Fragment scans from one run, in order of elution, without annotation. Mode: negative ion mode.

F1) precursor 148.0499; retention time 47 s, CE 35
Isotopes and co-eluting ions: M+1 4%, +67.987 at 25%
104.0598 ... 100
103.0589 ... 40
102.0555 ... 67
84.9643 ... 27

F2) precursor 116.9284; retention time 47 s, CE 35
116.9283 ... 76
99.9255 ... 100
73.0293 ... 10

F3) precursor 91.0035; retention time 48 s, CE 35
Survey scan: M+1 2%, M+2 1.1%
82.1142 ... 97
66.8493 ... 88
53.5037 ... 100
52.5887 ... 88
51.9425 ... 95
51.3981 ... 99

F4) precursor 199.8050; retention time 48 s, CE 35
199.8048 ... 43
164.8358 ... 93
162.8388 ... 100
78.9587 ... 3

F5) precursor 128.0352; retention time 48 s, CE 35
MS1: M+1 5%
104.3290 ... 100
90.1896 ... 96
50.1256 ... 87

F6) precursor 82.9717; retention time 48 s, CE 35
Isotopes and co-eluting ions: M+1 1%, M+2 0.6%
58.3917 ... 74
56.5102 ... 78
56.3083 ... 78
52.3151 ... 100

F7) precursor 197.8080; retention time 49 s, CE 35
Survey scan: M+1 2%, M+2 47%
197.8078 ... 32
162.8389 ... 100
160.8419 ... 37

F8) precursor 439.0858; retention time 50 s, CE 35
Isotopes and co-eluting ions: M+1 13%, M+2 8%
439.0887 ... 3
96.9693 ... 100
96.9598 ... 22
78.9588 ... 26

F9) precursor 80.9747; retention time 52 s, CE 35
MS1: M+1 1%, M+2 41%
72.9878 ... 98
68.7260 ... 100
56.4255 ... 92
55.7580 ... 96

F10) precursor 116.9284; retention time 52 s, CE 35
116.9282 ... 77
99.9255 ... 100
73.0291 ... 5

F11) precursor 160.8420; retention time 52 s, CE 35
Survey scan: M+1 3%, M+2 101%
160.8417 ... 100
142.0502 ... 7
116.0714 ... 10
92.9275 ... 11
87.1113 ... 5
59.0134 ... 7

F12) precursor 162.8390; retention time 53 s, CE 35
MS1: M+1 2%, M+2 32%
162.8388 ... 100
150.0232 ... 5
150.0088 ... 8
150.0010 ... 7
149.9852 ... 7
131.9188 ... 6
118.9923 ... 6
113.0044 ... 6
94.9246 ... 8
87.0084 ... 6
59.0329 ... 6

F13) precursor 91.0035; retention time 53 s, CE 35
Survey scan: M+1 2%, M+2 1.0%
79.7482 ... 100
78.6415 ... 75
61.1627 ... 75
59.0420 ... 83

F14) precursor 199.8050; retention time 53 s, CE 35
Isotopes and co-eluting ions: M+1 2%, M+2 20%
199.8048 ... 44
164.8358 ... 93
162.8388 ... 100
96.9693 ... 5
78.9589 ... 7

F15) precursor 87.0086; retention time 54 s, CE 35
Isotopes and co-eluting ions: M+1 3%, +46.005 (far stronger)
87.0083 ... 100
60.7991 ... 24

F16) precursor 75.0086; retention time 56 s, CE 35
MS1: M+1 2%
75.0085 ... 100
73.4329 ... 8
69.0427 ... 9
67.5789 ... 9
67.5643 ... 9
61.3563 ... 10
59.2238 ... 8
58.2580 ... 9
52.3031 ... 8
51.8786 ... 9

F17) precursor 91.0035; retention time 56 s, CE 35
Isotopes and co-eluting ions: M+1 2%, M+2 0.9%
89.4428 ... 100
59.8538 ... 88
56.5317 ... 86
56.0906 ... 88

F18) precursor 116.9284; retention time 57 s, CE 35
116.9283 ... 83
99.9255 ... 100
73.0292 ... 10

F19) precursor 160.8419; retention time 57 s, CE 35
160.8419 ... 100
119.7278 ... 7
100.7220 ... 7
71.5356 ... 7
59.1388 ... 7
53.1210 ... 7
51.7911 ... 8

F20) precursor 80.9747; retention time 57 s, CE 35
79.3257 ... 100
53.6499 ... 96
51.0066 ... 91

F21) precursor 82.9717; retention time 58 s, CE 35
80.2023 ... 75
75.7028 ... 98
61.7742 ... 91
61.7552 ... 100
58.8623 ... 92
51.0767 ... 88

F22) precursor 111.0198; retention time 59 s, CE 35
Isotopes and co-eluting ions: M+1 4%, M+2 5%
111.0196 ... 100
78.9587 ... 63

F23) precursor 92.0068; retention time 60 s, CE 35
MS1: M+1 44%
85.7882 ... 69
85.5337 ... 66
81.5237 ... 69
76.6551 ... 68
75.4321 ... 74
73.5864 ... 68
72.4455 ... 77
65.9920 ... 65
65.0142 ... 100
64.5756 ... 67
63.9649 ... 65
57.6517 ... 75
52.6491 ... 66
52.3067 ... 71

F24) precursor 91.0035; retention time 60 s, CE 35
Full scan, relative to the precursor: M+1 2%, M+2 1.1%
72.0875 ... 100
52.6653 ... 98

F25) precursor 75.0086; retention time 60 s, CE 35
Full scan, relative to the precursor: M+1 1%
75.0085 ... 100

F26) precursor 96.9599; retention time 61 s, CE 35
96.9598 ... 39
79.9570 ... 22
78.9588 ... 100

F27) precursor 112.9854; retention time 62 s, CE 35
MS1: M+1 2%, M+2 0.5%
68.9955 ... 100

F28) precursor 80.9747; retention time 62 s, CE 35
78.1239 ... 75
75.9461 ... 80
74.1839 ... 83
66.2447 ... 81
62.7914 ... 100
52.1990 ... 92

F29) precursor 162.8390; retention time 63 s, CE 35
162.8387 ... 100
118.9922 ... 25
109.9677 ... 21
65.9735 ... 17

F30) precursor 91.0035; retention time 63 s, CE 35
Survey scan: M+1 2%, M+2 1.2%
72.4242 ... 96
69.5314 ... 89
58.7243 ... 100
54.8520 ... 83
50.5009 ... 90
50.4423 ... 91

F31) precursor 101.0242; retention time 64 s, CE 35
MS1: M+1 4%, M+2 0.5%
101.0242 ... 100
78.3045 ... 77
69.5734 ... 70
55.0864 ... 65
52.7412 ... 67
50.1587 ... 65

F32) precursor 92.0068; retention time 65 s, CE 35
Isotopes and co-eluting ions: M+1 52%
87.2957 ... 83
79.7325 ... 81
71.8089 ... 80
71.6229 ... 100
64.4170 ... 77
52.2141 ... 80

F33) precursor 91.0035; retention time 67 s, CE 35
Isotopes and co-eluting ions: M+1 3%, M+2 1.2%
86.8232 ... 81
69.8755 ... 93
63.3077 ... 100
56.1698 ... 90
52.6343 ... 89

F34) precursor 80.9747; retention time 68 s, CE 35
74.6903 ... 97
69.9914 ... 97
65.0850 ... 100
64.4309 ... 95
54.5944 ... 94

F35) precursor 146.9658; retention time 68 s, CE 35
102.0274 ... 4
61.9881 ... 100
57.0342 ... 5

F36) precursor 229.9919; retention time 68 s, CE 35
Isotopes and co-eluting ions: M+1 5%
145.0141 ... 100
101.0241 ... 99
75.0539 ... 18
61.9879 ... 53

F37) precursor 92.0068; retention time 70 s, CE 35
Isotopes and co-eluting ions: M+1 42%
86.0200 ... 100
80.4155 ... 88
68.6063 ... 88
62.6445 ... 80
61.7205 ... 87
59.1418 ... 82
59.1129 ... 96
58.3966 ... 84
57.8905 ... 92
56.2535 ... 93
55.9363 ... 85
52.2354 ... 86

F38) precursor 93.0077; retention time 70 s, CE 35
80.0480 ... 86
78.0490 ... 74
58.0593 ... 100

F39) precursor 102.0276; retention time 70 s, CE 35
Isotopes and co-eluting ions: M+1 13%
99.7651 ... 89
92.9809 ... 90
81.4060 ... 100
77.6250 ... 86
75.3280 ... 83
63.8611 ... 90
60.2231 ... 86
56.5958 ... 80
56.0473 ... 76
55.0169 ... 84

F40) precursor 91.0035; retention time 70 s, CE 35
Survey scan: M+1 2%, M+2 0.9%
86.4169 ... 86
83.9949 ... 99
69.8055 ... 95
59.0290 ... 100
52.8450 ... 94

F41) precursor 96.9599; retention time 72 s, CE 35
96.9598 ... 68
79.9571 ... 32
78.9588 ... 100

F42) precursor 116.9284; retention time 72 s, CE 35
116.9283 ... 77
99.9255 ... 100
73.0293 ... 10

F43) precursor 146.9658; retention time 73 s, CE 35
61.9881 ... 100

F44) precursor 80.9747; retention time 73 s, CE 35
75.6490 ... 98
67.1169 ... 88
55.2684 ... 100

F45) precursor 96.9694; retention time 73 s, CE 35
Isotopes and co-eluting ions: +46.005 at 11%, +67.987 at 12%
79.9571 ... 36
78.9588 ... 100

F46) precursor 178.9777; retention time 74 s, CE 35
150.0043 ... 28
149.9980 ... 32
134.9874 ... 96
94.9747 ... 26
90.9977 ... 100
54.9731 ... 23

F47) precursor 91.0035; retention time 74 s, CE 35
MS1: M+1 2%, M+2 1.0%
78.0557 ... 100
68.0812 ... 89
67.8393 ... 87
67.1168 ... 81

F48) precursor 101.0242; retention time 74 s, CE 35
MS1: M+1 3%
78.3051 ... 100
72.9503 ... 87
66.0654 ... 88
59.3923 ... 84
57.7532 ... 89
51.2477 ... 87

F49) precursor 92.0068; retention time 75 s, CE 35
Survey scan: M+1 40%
75.1725 ... 93
64.7462 ... 90
59.8625 ... 84
54.0064 ... 100

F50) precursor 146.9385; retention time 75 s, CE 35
89.0242 ... 4
61.9881 ... 100

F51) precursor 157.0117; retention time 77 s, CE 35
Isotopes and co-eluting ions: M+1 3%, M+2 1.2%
89.0241 ... 100

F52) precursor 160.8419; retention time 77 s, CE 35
160.8419 ... 100
157.3482 ... 41
128.3403 ... 46
87.3011 ... 44
77.1792 ... 48
75.7454 ... 41
59.0718 ... 43
55.3671 ... 42
52.3134 ... 45
51.7209 ... 40

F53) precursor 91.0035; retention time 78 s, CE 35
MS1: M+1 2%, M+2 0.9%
53.5623 ... 100
52.3547 ... 93

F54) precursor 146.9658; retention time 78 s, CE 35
61.9881 ... 100

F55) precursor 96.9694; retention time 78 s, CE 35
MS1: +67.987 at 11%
79.9571 ... 41
78.9588 ... 100

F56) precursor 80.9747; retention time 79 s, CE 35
74.0692 ... 70
71.5674 ... 100
65.6125 ... 81
61.0709 ... 74
56.5524 ... 73
54.6454 ... 78

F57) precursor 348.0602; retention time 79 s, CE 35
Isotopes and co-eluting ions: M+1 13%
348.0601 ... 21
307.7808 ... 5
212.1043 ... 5
144.1751 ... 4
134.0466 ... 14
117.9498 ... 5
114.9487 ... 5
98.9736 ... 8
96.9692 ... 27
83.9538 ... 4
80.9629 ... 21
78.9588 ... 100
58.0096 ... 4
50.0560 ... 4

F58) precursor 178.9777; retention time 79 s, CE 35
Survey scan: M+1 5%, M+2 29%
157.0645 ... 21
134.9877 ... 91
124.8963 ... 19
94.9928 ... 22
90.9978 ... 100

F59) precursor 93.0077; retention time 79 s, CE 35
88.5761 ... 89
82.6000 ... 100
75.2206 ... 80
68.1131 ... 86
53.8282 ... 75
51.5066 ... 82

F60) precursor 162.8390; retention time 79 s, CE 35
162.8388 ... 100
152.1905 ... 24
150.0173 ... 28
149.9882 ... 43
149.9599 ... 30
124.9058 ... 27
112.0530 ... 30
96.8879 ... 26
69.0803 ... 30
65.8822 ... 26

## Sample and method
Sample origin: Vibrio cholerae
Acquired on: Thermo Fusion Orbitrap
Run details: strain: N16961 background; genotype: wild type; method: rp neg; material: bacterial cells; sample source: Bacterial origin
Study: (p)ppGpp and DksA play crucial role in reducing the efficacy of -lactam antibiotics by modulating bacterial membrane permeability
